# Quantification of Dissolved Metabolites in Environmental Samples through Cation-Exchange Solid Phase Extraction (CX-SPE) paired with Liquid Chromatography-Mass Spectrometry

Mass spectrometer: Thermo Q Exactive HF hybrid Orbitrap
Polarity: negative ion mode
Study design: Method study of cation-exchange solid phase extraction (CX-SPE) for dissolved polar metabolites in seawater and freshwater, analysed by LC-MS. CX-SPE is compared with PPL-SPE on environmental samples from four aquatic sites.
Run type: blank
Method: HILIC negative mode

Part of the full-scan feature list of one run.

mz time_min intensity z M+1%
61.998 4.89 9.4e4 - -
93.018 4.89 4.0e4 - -
212.132 4.90 7.6e4 - -
79.956 4.93 1.8e5 - -
167.053 4.93 1.2e5 - -
358.055 4.93 5.5e4 - -
223.872 4.95 1.2e5 - -
99.055 4.95 6.0e4 - -
312.172 4.95 5.8e4 - -
118.040 4.96 3.2e5 - -
214.080 4.96 2.9e5 - -
144.056 4.96 1.7e5 - -
141.001 4.96 1.6e5 - -
61.116 4.96 1.6e5 - -
190.073 4.96 1.1e5 - -
293.753 4.96 6.0e4 - -
186.078 4.98 3.0e5 - -
122.035 4.98 2.9e5 - -
90.009 4.98 2.9e5 - -
93.008 4.98 2.6e5 - -
172.062 4.98 2.4e5 - -
107.024 4.98 2.4e5 - -
116.024 4.98 2.1e5 - -
175.062 4.98 2.0e5 - -
149.046 4.98 1.9e5 - -
177.078 4.98 1.9e5 - -
198.078 4.98 1.8e5 - -
108.019 4.98 1.8e5 - -
87.008 4.98 1.7e5 - -
202.073 4.98 1.5e5 - -
135.067 4.98 1.5e5 - -
121.040 4.98 1.5e5 - -
89.013 4.98 1.4e5 - -
69.008 4.98 1.4e5 - -
134.071 4.98 1.3e5 - -
216.089 4.98 1.3e5 - -
225.089 4.98 1.2e5 - -
107.037 4.98 1.2e5 - -
119.024 4.98 1.2e5 - -
135.055 4.98 8.3e4 - -
120.019 4.98 8.3e4 - -
79.029 4.98 7.3e4 - -
188.057 4.98 7.1e4 - -
211.074 4.98 6.7e4 - -
227.157 4.99 1.2e5 - -
61.961 4.99 1.0e5 - -
62.013 4.99 9.6e4 - -
99.044 4.99 4.7e4 - -
61.941 5.01 7.6e4 - -
250.145 5.01 5.3e4 - -
206.163 5.03 1.3e5 - -
515.175 5.03 1.2e5 - -
62.023 5.03 9.5e4 - -
339.928 5.03 6.4e4 - -
241.218 5.03 5.5e4 - -
250.892 5.04 2.8e5 - -
161.913 5.04 1.2e5 - -
304.086 5.04 1.1e5 - -
61.027 5.04 6.8e4 - -
183.037 5.06 1.7e5 - -
227.153 5.06 1.3e5 - -
101.980 5.06 8.8e4 - -
275.073 5.06 7.1e4 - -
293.761 5.06 5.8e4 - -
479.103 5.06 5.8e4 - -
141.001 5.07 1.5e5 - -
231.944 5.07 7.1e4 - -
148.970 5.07 4.7e4 - -
61.998 5.09 1.6e5 - -
148.062 5.09 9.1e4 - -
112.998 5.09 8.9e4 - -
179.057 5.09 6.2e4 - -
62.033 5.09 5.7e4 - -
88.003 5.09 5.6e4 - -
94.962 5.09 4.8e4 - -
101.035 5.09 4.7e4 - -
61.001 5.10 2.9e5 - -
311.169 5.10 2.3e5 - -
221.875 5.10 1.5e5 - -
251.032 5.10 1.5e5 - -
134.894 5.10 7.0e4 - -
228.070 5.10 6.7e4 - -
92.033 5.10 4.8e4 - -
115.026 5.12 5.7e4 - -
444.200 5.12 5.5e4 - -
95.060 5.13 5.5e4 - -
227.058 5.13 4.3e4 - -
313.932 5.15 1.4e5 - -
201.510 5.15 8.5e4 - -
473.284 5.15 8.2e4 - -
94.029 5.17 1.7e5 - -
149.076 5.17 8.6e4 - -
100.003 5.17 3.9e4 - -
190.002 5.18 2.6e5 - -
390.176 5.18 1.5e5 - -
201.077 5.18 8.6e4 - -
134.046 5.18 3.9e4 - -
93.000 5.20 1.4e5 - -
201.069 5.20 5.9e4 - -
117.055 5.21 1.4e5 - -
136.103 5.21 6.9e4 - -
178.054 5.23 6.4e4 - -
100.960 5.23 4.7e4 - -
61.002 5.24 1.6e5 - -
167.053 5.24 1.4e5 - -
61.116 5.24 1.1e5 - -
172.121 5.24 1.0e5 - -
147.031 5.24 4.7e4 - -
122.035 5.26 2.3e5 - -
79.956 5.26 1.6e5 - -
198.078 5.26 1.6e5 - -
228.033 5.26 4.6e4 - -
164.065 5.26 3.8e4 - -
90.009 5.28 2.4e5 - -
146.046 5.28 4.8e4 - -
157.012 5.28 4.1e4 - -
139.051 5.28 3.9e4 - -
93.008 5.29 1.6e5 - -
189.078 5.29 1.5e5 - -
61.116 5.29 1.4e5 - -
244.029 5.29 3.9e4 - -
110.035 5.31 3.4e5 - -
68.013 5.31 3.3e5 - -
159.067 5.31 3.3e5 - -
186.078 5.31 3.3e5 - -
150.067 5.31 2.6e5 - -
124.051 5.31 2.6e5 - -
122.035 5.31 2.4e5 - -
66.009 5.31 2.4e5 - -
95.024 5.31 2.0e5 - -
65.997 5.31 1.8e5 - -
96.056 5.31 1.8e5 - -
146.072 5.31 1.7e5 - -
138.066 5.31 1.7e5 - -
123.067 5.31 1.7e5 - -
173.083 5.31 1.5e5 - -
134.071 5.31 1.3e5 - -
184.062 5.31 1.2e5 - -
119.060 5.31 1.2e5 - -
161.046 5.31 1.1e5 - -
104.024 5.31 9.8e4 - -
188.094 5.31 9.3e4 - -
135.055 5.31 9.0e4 - -
148.062 5.31 7.9e4 - -
84.019 5.31 7.1e4 - -
152.046 5.31 6.9e4 - -
135.030 5.31 6.3e4 - -
122.071 5.31 5.5e4 - -
187.073 5.31 5.3e4 - -
201.089 5.31 5.0e4 - -
112.039 5.31 4.8e4 - -
191.057 5.31 4.4e4 - -
129.060 5.31 3.9e4 - -
134.035 5.32 3.2e5 - -
135.067 5.32 2.2e5 - -
175.062 5.32 2.1e5 - -
144.056 5.32 2.1e5 - -
162.078 5.32 2.0e5 - -
108.056 5.32 1.8e5 - -
162.067 5.32 1.8e5 - -
183.067 5.32 1.3e5 - -
161.083 5.32 1.3e5 - -
108.019 5.32 1.3e5 - -
160.051 5.32 1.3e5 - -
200.094 5.32 1.2e5 - -
216.089 5.32 9.9e4 - -
160.062 5.32 9.3e4 - -
158.046 5.32 8.5e4 - -
203.093 5.32 7.7e4 - -
117.045 5.32 7.5e4 - -
98.035 5.32 6.3e4 - -
243.100 5.32 6.2e4 - -
158.126 5.32 5.3e4 - -
224.013 5.34 1.1e5 - -
126.904 5.34 4.1e4 - -
208.043 5.35 5.3e4 - -
187.007 5.37 2.8e5 - -
61.036 5.40 5.5e4 - -
122.035 5.42 1.4e5 - -
378.146 5.42 4.7e4 - -
165.040 5.42 4.2e4 - -
136.051 5.45 3.2e5 - -
119.034 5.45 5.9e4 - -
66.009 5.46 2.4e5 - -
122.035 5.46 2.1e5 - -
108.019 5.46 1.4e5 - -
69.008 5.46 1.1e5 - -
109.051 5.46 8.5e4 - -
84.044 5.46 5.8e4 - -
179.057 5.46 3.8e4 - -
125.071 5.46 3.7e4 - -
227.058 5.48 3.7e4 - -
61.027 5.49 5.9e4 - -
227.149 5.49 5.8e4 - -
142.050 5.51 3.7e4 - -
257.240 5.54 4.7e4 - -
201.089 5.54 4.6e4 - -
366.036 5.54 3.7e4 - -
90.027 5.57 4.8e4 - -
127.075 5.57 4.4e4 - -
